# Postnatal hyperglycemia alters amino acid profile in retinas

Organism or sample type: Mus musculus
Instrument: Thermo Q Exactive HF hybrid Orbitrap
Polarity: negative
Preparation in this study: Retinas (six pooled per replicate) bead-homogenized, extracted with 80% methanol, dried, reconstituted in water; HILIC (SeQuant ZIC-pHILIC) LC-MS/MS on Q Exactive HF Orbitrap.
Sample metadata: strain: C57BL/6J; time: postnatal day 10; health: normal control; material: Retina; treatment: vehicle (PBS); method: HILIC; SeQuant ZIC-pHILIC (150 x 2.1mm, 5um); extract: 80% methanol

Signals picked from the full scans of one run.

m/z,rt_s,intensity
88.039,385,8.0e4
90.970,385,3.6e4
212.834,385,2.0e4
93.000,388,7.5e4
371.008,388,4.4e4
349.026,388,2.4e4
163.039,388,2.0e4
305.036,390,1.5e5
135.044,390,2.8e4
131.053,390,2.6e4
374.120,390,1.9e4
454.051,390,1.7e4
434.087,391,4.8e4
432.069,391,3.2e4
165.978,391,2.9e4
107.933,393,7.2e4
144.065,393,3.5e4
309.034,393,3.2e4
434.141,393,3.0e4
278.124,393,2.2e4
118.917,393,1.7e4
531.096,394,1.0e5
243.129,394,6.1e4
553.078,394,2.3e4
392.077,394,1.9e4
222.853,394,1.8e4
187.108,394,1.8e4
593.096,394,1.7e4
454.150,395,4.9e4
448.103,395,3.6e4
196.866,395,3.2e4
127.896,395,2.6e4
103.057,395,2.4e4
296.100,395,2.3e4
460.157,395,2.2e4
204.033,395,2.0e4
431.178,395,2.0e4
214.832,395,1.8e4
131.035,397,1.2e5
322.988,397,4.0e4
194.868,397,3.6e4
271.039,397,3.6e4
202.072,397,3.2e4
381.006,397,2.9e4
210.043,397,1.9e4
188.057,397,1.8e4
525.088,397,1.6e4
133.051,399,1.1e5
112.016,399,9.7e4
106.020,399,3.4e4
140.034,399,2.4e4
142.050,399,1.7e4
156.065,399,1.6e4
246.069,399,1.6e4
110.024,400,1.0e5
242.993,400,8.4e4
125.899,400,8.1e4
200.055,400,7.8e4
103.020,400,4.2e4
152.034,400,3.6e4
298.106,400,3.4e4
542.175,400,3.3e4
591.106,400,2.9e4
101.023,400,2.8e4
424.103,400,2.7e4
753.184,400,2.4e4
139.050,400,2.3e4
775.166,400,2.1e4
289.067,400,1.7e4
91.005,400,1.6e4
244.059,402,7.9e4
435.089,402,4.7e4
125.898,402,4.5e4
304.078,402,3.2e4
430.123,402,3.0e4
122.024,402,2.1e4
411.109,402,2.0e4
308.062,402,1.9e4
348.068,403,4.0e4
324.986,403,2.7e4
572.115,403,2.0e4
189.003,405,1.1e5
433.073,405,9.9e4
133.051,405,8.8e4
243.131,405,7.6e4
328.045,405,7.0e4
423.064,405,6.5e4
244.068,405,4.5e4
494.121,405,4.2e4
481.194,405,4.0e4
413.168,405,3.4e4
667.135,405,3.4e4
301.140,405,3.3e4
161.008,405,2.2e4
289.140,405,1.7e4
495.117,407,1.6e5
110.998,407,1.3e5
408.105,407,8.0e4
394.092,407,6.5e4
242.995,407,5.7e4
103.020,407,3.5e4
150.022,407,3.2e4
417.164,407,2.7e4
645.153,407,2.3e4
250.075,407,2.1e4
111.083,407,2.0e4
111.040,408,1.3e5
89.008,408,7.7e4
478.113,408,3.6e4
121.028,408,3.6e4
94.996,408,2.7e4
147.044,410,8.1e4
173.095,410,8.1e4
559.103,410,5.5e4
332.119,410,2.8e4
360.998,410,2.6e4
448.157,410,1.6e4
307.061,411,1.2e5
116.927,411,4.8e4
180.033,411,3.3e4
480.113,411,2.9e4
74.024,411,2.0e4
140.071,411,1.8e4
285.134,411,1.8e4
537.121,411,1.6e4
91.029,412,1.0e5
322.092,412,8.5e4
161.064,412,6.8e4
380.098,412,4.8e4
88.993,412,3.6e4
425.013,412,3.2e4
98.966,412,2.8e4
333.094,412,2.7e4
140.045,412,1.9e4
165.068,412,1.9e4
406.093,412,1.6e4
164.034,414,1.1e5
437.067,414,6.4e4
340.083,414,4.2e4
175.062,415,3.8e4
310.137,415,3.1e4
162.022,415,3.0e4
350.109,416,5.4e4
436.071,416,2.4e4
185.081,416,1.8e4
133.015,416,1.8e4
300.110,418,8.0e4
88.993,418,7.7e4
89.033,418,6.6e4
381.116,418,6.0e4
294.049,418,4.9e4
211.008,419,5.4e4
366.963,419,2.7e4
192.022,419,2.5e4
171.007,419,2.5e4
90.010,420,7.7e4
332.991,420,2.8e4
329.036,422,1.4e5
115.020,422,1.0e5
346.119,422,9.0e4
98.024,422,7.9e4
91.030,422,6.8e4
124.000,422,4.7e4
225.062,422,4.3e4
504.140,422,3.4e4
162.022,422,3.3e4
328.040,422,3.1e4
239.140,422,2.5e4
192.997,423,7.3e4
269.979,423,6.3e4
89.255,423,4.5e4
72.992,423,4.2e4
628.516,423,3.8e4
271.975,423,3.3e4
226.267,423,3.0e4
279.341,423,3.0e4
133.887,423,2.8e4
223.039,424,1.6e5
222.857,424,9.8e4
223.963,424,8.0e4
289.985,424,6.8e4
88.791,424,5.7e4
452.076,424,5.5e4
309.025,424,4.9e4
353.546,424,4.5e4
279.346,424,4.4e4
78.294,424,2.1e4
308.996,425,8.1e4
316.037,425,6.1e4
235.082,425,4.8e4
628.527,425,4.3e4
157.133,425,4.2e4
115.445,425,3.8e4
461.769,425,3.7e4
133.888,425,3.7e4
133.030,425,3.1e4
172.986,425,2.3e4
134.022,425,2.2e4
287.989,427,1.4e5
179.055,427,1.4e5
188.060,427,6.8e4
88.792,427,6.5e4
473.054,427,6.3e4
89.254,427,6.2e4
104.042,427,6.0e4
99.008,427,5.7e4
290.983,427,4.6e4
188.049,427,3.2e4
185.154,427,2.4e4
121.051,428,1.5e5
82.040,428,1.4e5
337.015,428,1.2e5
226.083,428,1.1e5
159.067,428,1.1e5
133.051,428,9.9e4
81.045,428,8.7e4
147.067,428,8.5e4
201.057,428,7.4e4
190.073,428,6.9e4
149.046,428,6.4e4
905.070,428,5.3e4
267.110,428,5.0e4
154.946,428,5.0e4
461.776,428,4.6e4
226.270,428,4.3e4
100.565,428,3.9e4
331.007,428,2.9e4
186.078,429,1.5e5
148.050,429,1.4e5
150.066,429,1.4e5
204.087,429,1.3e5
219.013,429,1.2e5
122.035,429,1.1e5
130.040,429,1.1e5
134.035,429,1.0e5
124.050,429,9.5e4
111.055,429,8.1e4
95.024,429,7.9e4
68.013,429,7.5e4
177.077,429,7.1e4
84.019,429,5.7e4
134.071,429,5.1e4
186.994,429,4.5e4
113.034,429,3.5e4
94.963,429,3.2e4
237.088,429,3.0e4
336.898,430,4.1e4
161.045,430,3.1e4
199.169,430,2.6e4
129.018,431,1.3e5
260.096,431,1.0e5
232.924,431,2.9e4
167.057,431,2.6e4
89.039,433,1.3e5
107.933,433,6.7e4
236.998,433,6.0e4
235.039,433,4.3e4
144.029,433,3.8e4
173.956,433,3.8e4
174.954,433,2.9e4
147.029,433,2.2e4
241.990,434,3.2e4
302.970,434,2.8e4
198.953,434,2.1e4
162.959,435,5.1e4
188.938,435,4.8e4
122.966,435,4.2e4
93.018,435,4.1e4
157.051,435,3.5e4
258.921,435,2.3e4
206.046,435,1.7e4
166.956,437,4.5e4
194.868,437,3.8e4
194.939,437,3.4e4
228.931,437,2.8e4
215.064,437,2.6e4
134.972,437,2.3e4
425.094,437,1.9e4
168.049,437,1.7e4
186.113,437,1.7e4
125.899,438,8.0e4
313.931,438,5.7e4
196.866,438,4.0e4
207.944,438,2.8e4
184.967,438,2.8e4
89.009,439,1.2e5
101.980,439,4.2e4
236.953,439,3.2e4
212.834,439,2.5e4
127.896,439,2.5e4
237.950,439,2.4e4
236.979,439,1.7e4
329.048,440,4.0e4
374.033,440,2.9e4
256.067,440,2.3e4
116.034,442,1.4e5
89.039,442,1.1e5
231.943,442,4.6e4
165.031,442,4.3e4
214.832,442,2.6e4
209.948,443,1.1e5
187.035,443,6.5e4
213.012,443,3.0e4
437.028,443,2.4e4
273.076,443,2.4e4
147.962,443,2.0e4
253.031,443,1.6e4
352.051,445,1.4e5
236.004,445,1.4e5
189.003,445,1.1e5
231.098,445,8.9e4
150.920,445,8.4e4
196.072,445,5.4e4
294.094,445,4.4e4
136.100,445,4.2e4
152.918,445,4.1e4
357.089,445,3.9e4
124.983,445,3.6e4
251.999,445,3.4e4
328.100,445,3.1e4
350.081,445,1.6e4
123.988,446,1.6e5
145.051,446,1.1e5
267.150,446,7.9e4
128.060,446,4.2e4
157.051,446,4.0e4
171.067,446,2.8e4
159.067,446,2.7e4
68.994,446,2.6e4
131.083,446,2.3e4
555.167,448,1.6e4
598.150,449,1.6e5
89.008,449,9.9e4
533.185,449,6.0e4
411.127,449,4.4e4
130.113,449,4.3e4
418.098,449,2.8e4
449.116,449,2.4e4
620.132,449,2.1e4
801.266,449,1.8e4
386.120,451,1.2e5
191.030,451,7.5e4
331.066,451,5.1e4
176.055,451,3.7e4
423.090,451,3.6e4
322.114,451,2.0e4
132.090,451,1.7e4
235.170,452,1.8e4
128.008,453,1.4e5
135.002,453,8.2e4
150.016,453,4.4e4
129.091,453,3.2e4
492.171,453,2.8e4
204.087,455,1.5e5
129.031,455,4.6e4
93.018,455,3.9e4
281.248,455,3.0e4
113.988,455,2.2e4
357.105,455,1.8e4
117.054,455,1.8e4
330.177,455,1.6e4
803.236,457,1.6e5
738.271,457,1.0e5
220.118,457,5.5e4
664.198,457,4.3e4
281.088,457,4.2e4
478.161,457,2.9e4
599.232,457,2.1e4
905.069,457,1.9e4
136.027,458,1.2e5
89.038,458,7.0e4
131.034,458,3.7e4
222.862,458,3.7e4
140.071,458,2.3e4
257.078,458,2.3e4
248.973,458,2.1e4
410.167,458,1.6e4
267.311,459,5.3e4
266.837,459,4.9e4
307.105,459,4.6e4
127.896,459,2.4e4
307.066,459,2.3e4
128.113,459,2.0e4
177.040,459,1.9e4
279.346,459,1.7e4
187.084,459,1.6e4
266.758,459,1.6e4
135.001,461,9.8e4
89.008,461,9.1e4
139.050,461,7.9e4
265.112,461,3.5e4
739.274,461,3.4e4
293.070,461,1.8e4
398.121,461,1.7e4
137.023,462,6.9e4
128.061,462,4.7e4
628.518,462,1.6e4
534.930,462,1.6e4
91.039,463,4.9e4
149.044,463,3.4e4
